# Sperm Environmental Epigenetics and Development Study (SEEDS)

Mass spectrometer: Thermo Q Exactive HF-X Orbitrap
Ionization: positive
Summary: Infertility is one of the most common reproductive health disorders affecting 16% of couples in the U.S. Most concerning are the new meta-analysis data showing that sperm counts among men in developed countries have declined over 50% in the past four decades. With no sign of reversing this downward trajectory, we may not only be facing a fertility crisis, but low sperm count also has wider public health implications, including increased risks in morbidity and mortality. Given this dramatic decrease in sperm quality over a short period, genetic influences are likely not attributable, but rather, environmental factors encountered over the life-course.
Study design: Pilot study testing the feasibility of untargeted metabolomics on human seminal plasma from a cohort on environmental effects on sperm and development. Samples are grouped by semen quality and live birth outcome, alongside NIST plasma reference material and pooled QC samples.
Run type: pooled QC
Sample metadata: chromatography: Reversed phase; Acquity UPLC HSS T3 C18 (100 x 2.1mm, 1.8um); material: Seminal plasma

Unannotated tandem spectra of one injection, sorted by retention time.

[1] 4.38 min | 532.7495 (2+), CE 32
84.0446  106
84.0810  342
86.0963  160
110.0716  392
112.0875  121
116.0710  129
126.0548  81
129.1022  529
197.1044  109
201.1237  126
240.1339  125
294.0543  102
312.0652  115
366.0886  72
371.2019  69
398.1900  96
413.1863  83
442.2814  193
466.2160  103
467.2166  95
475.2170  128
481.2224  76
508.7359  156
509.2442  72
514.7407  330
515.2418  120
517.2375  102
517.7496  226
518.2555  126
523.2516  168
523.7460  817
524.2463  379
527.5171  72
532.7536  1000
551.3151  77
767.4135  72

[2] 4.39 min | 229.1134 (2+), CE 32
70.0658  63
72.0807  57
86.0970  48
110.0713  132
116.0708  145
120.0810  1000
166.0622  75
210.9931  46
213.0965  193
223.0833  107
235.1189  155
292.1420  97
310.1506  94

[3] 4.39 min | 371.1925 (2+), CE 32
60.0450  117
62.1276  76
70.0655  567
72.0811  255
84.0449  287
84.0811  601
86.0969  282
91.7668  69
101.0714  110
102.0560  74
110.0724  272
115.0853  81
116.0712  151
129.0670  220
129.1025  1000
132.1021  118
151.7350  80
187.1438  124
212.0986  76
222.1272  110
226.1191  174
240.0951  204
302.7967  107
359.5338  288
359.8679  140
442.2798  108
444.8772  88
628.8167  84

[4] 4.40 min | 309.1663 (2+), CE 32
55.0546  82
70.0653  45
72.0809  1000
153.1035  73
169.0969  54
187.1081  152
215.1021  72
239.1507  44
274.1867  117
287.1355  76
389.2140  53
403.2310  323
404.2285  53
518.2573  322
519.2638  70

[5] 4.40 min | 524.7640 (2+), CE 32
84.0809  45
110.0712  68
112.0872  25
129.1023  44
136.0744  16
278.0831  20
326.1494  40
341.1563  15
355.1414  18
374.1787  17
374.6752  58
380.6751  24
387.1713  18
387.6912  34
389.6803  22
395.6854  16
402.1840  18
409.1509  19
412.1619  29
429.7153  22
443.2202  19
444.7270  25
452.2303  15
458.2320  16
458.7234  20
467.2323  40
467.7345  28
500.7494  24
501.2397  29
509.7577  121
510.2572  49
515.7612  101
516.2569  73
516.7541  19
524.7647  1000
1010.5676  18

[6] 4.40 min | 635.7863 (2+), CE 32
110.0717  166
129.1023  224
158.9378  84
393.1881  86
541.2744  68
547.2764  98
553.2657  158
553.7718  86
556.2819  258
556.7853  131
562.2767  260
562.7802  275
563.2689  84
571.2899  1000
571.7910  413
593.7719  90
599.7711  84
603.2828  78
605.7986  90
608.7689  138
609.2676  89
611.7892  152
612.2909  168
614.8004  96
617.7900  173
618.2859  207
620.2939  73
620.8063  358
621.3104  170
625.7996  164
626.3132  146
626.7989  857
627.2947  794
627.7938  204
762.3812  85
795.3319  90

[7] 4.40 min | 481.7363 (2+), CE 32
70.0653  834
74.0603  83
84.0443  162
84.0808  428
86.0966  381
101.0705  250
102.0556  84
105.0659  107
110.0712  730
111.0713  67
129.1020  411
142.1210  67
155.0426  84
157.0980  113
172.6338  58
181.0620  60
185.0945  69
187.1445  1000
208.1067  179
215.1388  99
216.0970  106
225.0971  73
254.1107  355
307.1739  337
335.1649  144
353.1819  398
419.8596  69
428.4668  272
428.7167  160
477.4789  64
535.9379  130
536.2741  122
565.2852  96
570.9566  349
571.2930  238
587.6022  59

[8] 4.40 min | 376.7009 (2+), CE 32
70.0656  700
84.0446  570
84.0810  1000
86.0967  625
87.0557  205
102.0540  199
110.0721  273
116.0711  536
129.1033  779
130.0504  528
136.0768  831
147.0771  785
231.0849  777
370.1501  400
442.2706  265

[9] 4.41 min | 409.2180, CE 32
70.0651  278
84.0804  592
129.1029  1000
148.0604  362

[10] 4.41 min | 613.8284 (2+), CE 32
121.7669  12
129.1022  196
139.0867  12
153.4457  11
185.0917  23
214.1242  18
222.1260  16
235.0928  27
240.1339  31
302.7855  13
304.8107  12
332.1458  45
354.1809  12
372.2589  13
434.2551  12
494.2631  35
540.3015  15
549.3043  20
604.8226  29
605.3172  16
613.8289  1000
658.3444  70
659.3435  14
782.4493  16
786.4281  13
987.4975  19

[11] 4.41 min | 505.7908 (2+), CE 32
70.0655  30
84.0809  133
86.0964  14
112.0875  15
116.0708  83
129.1024  314
141.1032  17
197.1046  19
214.1275  24
216.1335  15
222.1249  29
240.1343  33
279.1463  15
354.1771  13
386.2258  33
391.7208  27
434.2628  34
442.2808  70
448.2574  41
457.2667  20
496.7846  17
497.2818  19
505.7917  1000
570.3660  24
657.3953  14
771.4467  48
772.4448  13

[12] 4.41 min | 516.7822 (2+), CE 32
72.0805  7
84.0446  7
84.0810  25
86.0965  12
112.0871  5
116.0705  38
129.1026  55
129.1854  8
129.2070  6
187.0713  6
229.1553  6
240.1354  8
402.7083  22
403.2089  7
411.7140  7
436.7419  11
445.2527  12
459.2541  7
459.7480  8
468.2552  45
468.7556  14
501.7793  5
507.7719  15
508.2720  32
508.7652  14
516.7823  1000
872.4767  8
1010.5815  20
1011.5602  5

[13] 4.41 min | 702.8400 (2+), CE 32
101.0711  71
110.0715  492
129.1024  237
136.0750  99
141.0661  68
159.0768  73
166.0616  96
187.0701  53
209.1386  60
228.1120  80
253.0926  42
273.1344  82
284.1017  127
301.1292  346
302.1329  49
355.1639  54
400.1976  65
477.2432  71
552.2937  150
552.7927  55
576.3079  99
609.8069  113
610.3107  53
647.9702  73
648.3011  77
648.6210  48
691.3363  104
696.6324  48
702.8301  1000
819.4343  95
853.3982  65
853.8621  46
902.8920  181
903.3914  164
903.8915  89
947.4953  65

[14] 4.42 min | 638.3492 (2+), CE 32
105.0660  148
129.1024  394
130.0502  65
147.0766  79
181.0607  51
186.1240  98
199.0715  47
203.1023  17
216.0979  163
217.0817  39
231.0966  17
234.1084  105
240.1347  47
257.1616  25
299.1353  33
317.1475  30
344.1941  21
362.2053  23
419.2258  45
428.1678  20
446.1867  17
472.2750  20
490.2628  62
530.8070  16
565.3138  39
589.3319  38
629.3481  42
629.8394  36
638.3495  1000
669.3663  17
687.3714  36
702.4064  23
786.4313  27
857.4896  18
1042.5818  17
1060.6202  17

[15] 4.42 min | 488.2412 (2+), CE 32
70.0290  131
72.0809  1000
84.0446  324
84.0809  221
101.0711  249
102.0551  101
127.0501  57
129.1024  357
130.0502  658
145.0611  123
147.0767  970
173.0558  156
199.0713  109
216.0989  84
217.0821  210
222.1243  63
226.1187  219
227.1023  90
234.1087  510
239.1502  132
240.1343  140
244.1298  199
254.1139  60
272.1244  186
355.1619  119
372.1891  63
400.1846  85
402.2182  102
479.2337  58
488.2437  119
576.2999  155
643.3019  86
687.3342  70
704.3602  177
742.3730  176
829.4061  115

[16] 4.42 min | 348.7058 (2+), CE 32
84.0812  58
86.0965  1000
110.0716  435
129.1030  63
147.1126  53
156.0777  89
266.1617  81
284.1719  106
348.7064  236
397.2535  40
409.2178  41
437.2134  53
468.2923  52
583.3188  209
584.3284  55

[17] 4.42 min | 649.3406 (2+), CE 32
105.0660  129
129.1024  75
130.0501  35
147.0766  34
164.0338  14
181.0608  39
199.0718  25
216.0981  92
217.0811  13
234.1086  22
240.1352  13
256.0901  24
299.1349  14
317.1459  15
441.2053  12
491.2935  17
508.3211  23
509.3132  12
512.2435  25
532.7864  11
541.7950  20
576.3009  15
597.3111  12
611.3118  33
619.3866  27
640.3369  29
640.8307  33
641.3295  13
649.3408  1000
724.4027  48
852.4920  36
853.4895  13
981.5372  26
1064.5746  14
1082.5823  48
1083.5824  22

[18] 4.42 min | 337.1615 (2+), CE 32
60.0446  47
70.0652  148
84.0440  111
84.0808  730
86.0957  61
116.0708  215
129.1023  1000
153.1017  49
195.1125  46
197.1045  141
198.1062  44
214.1286  99
222.1228  55
223.1064  48
240.1338  48
277.1732  40
331.8566  83
386.2265  297
386.7291  54
442.2781  409
443.2838  52

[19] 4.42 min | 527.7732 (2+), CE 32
83.0597  56
84.0445  270
84.0810  76
88.0399  55
91.0539  71
110.0714  1000
111.0746  63
119.0491  81
129.1018  110
136.0755  627
137.0797  60
164.1188  77
165.0544  104
166.0614  159
182.0808  181
201.1230  151
209.1394  118
215.1028  58
228.1126  110
247.1103  65
253.0903  71
273.1352  112
284.0989  182
301.1295  395
302.1310  92
470.2367  58
486.2239  103
486.4777  86
518.7554  71
519.2498  80
522.9847  103
523.2313  74
527.7766  951
596.9359  59
602.2780  55
642.2938  70

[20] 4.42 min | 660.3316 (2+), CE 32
129.1020  8
165.0658  9
165.1013  5
256.0907  6
440.1735  11
468.1702  12
508.3242  11
509.3092  7
543.7797  23
544.2792  10
552.7864  5
578.2879  9
587.2938  9
596.3018  79
596.8005  32
619.3894  11
629.8106  5
637.3507  5
637.8224  33
638.3201  31
638.8206  7
642.8041  8
645.3170  12
651.3192  25
651.8190  61
652.3218  27
660.3314  1000
678.4261  6
724.4271  9
852.4872  12
953.5289  7
954.4912  8
1064.5833  7
1169.5889  8
1297.6981  12
1298.6582  6

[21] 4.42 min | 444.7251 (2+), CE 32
72.0809  919
84.0445  544
84.0809  342
86.0965  88
101.0711  182
102.0551  230
105.0659  72
118.0863  197
129.0696  112
129.1023  1000
181.0610  177
199.0714  89
209.0553  92
216.0976  78
222.1244  94
226.0813  237
226.1210  148
233.1141  88
239.1511  215
240.1340  258
257.1612  73
283.1039  69
336.1660  194
337.1508  517
338.1525  69
354.1768  133
355.1625  208
361.2085  197
372.1889  102
382.1716  91
471.2583  100
472.2437  154
477.2403  80
489.2689  164
490.2644  87
645.3577  91

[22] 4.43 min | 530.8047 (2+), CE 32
84.0444  52
84.0809  291
86.0964  63
110.0716  55
129.1024  1000
130.0501  61
140.0703  50
147.0766  97
186.1241  175
203.1031  117
223.1085  56
231.0974  61
234.1088  98
240.1362  60
257.1615  59
344.1915  44
359.1924  44
409.7038  74
415.7638  114
419.2247  79
424.7103  75
454.2677  45
466.2467  202
466.7466  42
472.2637  167
480.2573  44
481.2518  731
481.7534  158
490.2621  127
530.8047  662
571.3430  48
589.3308  122
670.3448  48
702.4158  67

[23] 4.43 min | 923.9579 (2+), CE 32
128.1073  16
129.1020  60
157.0981  17
167.0925  19
173.1293  40
183.1136  51
195.0879  44
201.1230  49
261.1562  32
295.1416  16
296.2007  26
314.1373  17
372.1904  28
390.1974  22
428.1753  37
518.2923  19
694.3075  16
712.3781  31
758.3625  29
758.8459  27
759.3379  17
767.3588  164
767.8517  93
768.3353  23
823.8879  20
849.4348  29
859.9025  16
914.9466  56
915.4408  58
915.9430  27
923.9507  1000
1016.4028  18
1089.4833  16
1106.5178  16
1533.6669  62
1534.6697  35

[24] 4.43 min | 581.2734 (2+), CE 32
84.0444  383
84.0807  236
101.0707  198
102.0552  270
110.0714  151
124.0396  93
129.1024  364
130.0500  609
141.0663  363
147.0766  1000
159.0763  532
187.0724  419
199.0725  128
213.1230  93
216.0986  110
217.0826  245
226.1202  96
234.1088  799
239.1499  153
240.1338  176
241.1198  88
272.1242  130
302.0993  129
337.1523  93
355.1612  148
359.1206  92
430.1968  170
458.1909  92
572.2630  118
576.3016  141
687.3352  94
704.3576  254
829.3726  128
928.4315  307
929.4167  108
1015.4744  159

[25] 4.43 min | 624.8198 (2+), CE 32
101.0713  99
102.0554  71
110.0714  771
111.0739  53
112.0868  78
129.1025  354
141.0658  98
159.0771  100
164.1181  344
173.1283  90
183.1126  59
187.0734  93
201.1243  116
216.0984  92
240.1346  69
253.0934  53
304.1101  67
307.1393  78
355.1626  67
560.2971  93
602.2802  204
602.8049  213
603.2916  89
606.2352  60
607.2656  127
615.7742  79
616.2916  96
624.8115  1000
679.3607  66
679.8780  63
769.8439  61
770.3190  61
778.8499  296
779.3416  152
781.4017  58
791.3840  59

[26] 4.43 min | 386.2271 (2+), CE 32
60.0446  56
70.0654  97
72.0803  26
84.0438  30
84.0808  207
86.0962  54
87.0555  54
112.0862  34
115.0498  48
116.0707  184
129.1024  446
197.1032  88
198.1213  24
214.1309  59
216.1336  36
225.1694  26
226.1727  35
229.1546  24
254.0747  18
272.1511  33
277.1747  39
285.6897  55
314.6986  32
328.6989  19
329.2032  66
337.6992  30
345.2211  25
357.7149  45
363.5322  38
377.2228  75
377.7226  19
379.5363  25
386.2298  1000
442.2776  280
443.2820  48
570.3658  29

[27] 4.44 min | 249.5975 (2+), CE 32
50.4314  352
58.4710  299
73.3691  289
86.0962  805
133.1036  313
203.1276  750
226.5939  1000
232.0744  578
234.9514  561
302.8119  412
435.5665  400

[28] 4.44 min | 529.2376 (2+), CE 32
222.6552  42
408.7017  110
414.7014  51
423.7068  127
465.2440  265
465.7432  91
471.2440  105
471.7453  41
480.2493  1000
480.7504  384
529.2384  84

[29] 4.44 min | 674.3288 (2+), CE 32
101.0709  48
102.0549  17
129.1023  120
181.0613  27
187.1094  18
216.0982  23
226.1199  25
239.1513  39
240.1346  36
245.1255  18
284.0883  27
302.1002  20
337.1525  34
355.1620  110
373.1756  32
383.1648  22
390.2095  25
465.2466  20
465.7359  31
477.2422  69
552.2942  157
552.7957  66
576.3119  90
609.8046  40
610.3079  21
621.8103  21
665.3246  288
665.8251  162
674.3296  1000
691.3395  106
692.3500  20
819.4326  82
820.4386  22
930.4605  18
947.4934  53
948.4949  19

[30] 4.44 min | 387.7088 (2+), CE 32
70.0651  93
84.0444  151
86.0966  74
90.0552  73
102.0552  80
112.0870  42
113.0704  21
115.0866  73
129.0658  15
129.1026  20
158.0920  15
167.0805  19
175.1186  46
193.1270  14
195.0753  23
202.1247  43
231.0973  21
241.0801  27
258.6651  92
266.6453  28
271.1759  16
288.2001  52
313.1635  66
321.6813  19
322.1606  118
322.6576  54
323.1907  56
331.1671  259
331.6688  59
365.1995  25
369.6986  30
370.1944  24
378.7032  260
379.2016  113
387.7090  1000
428.2640  19
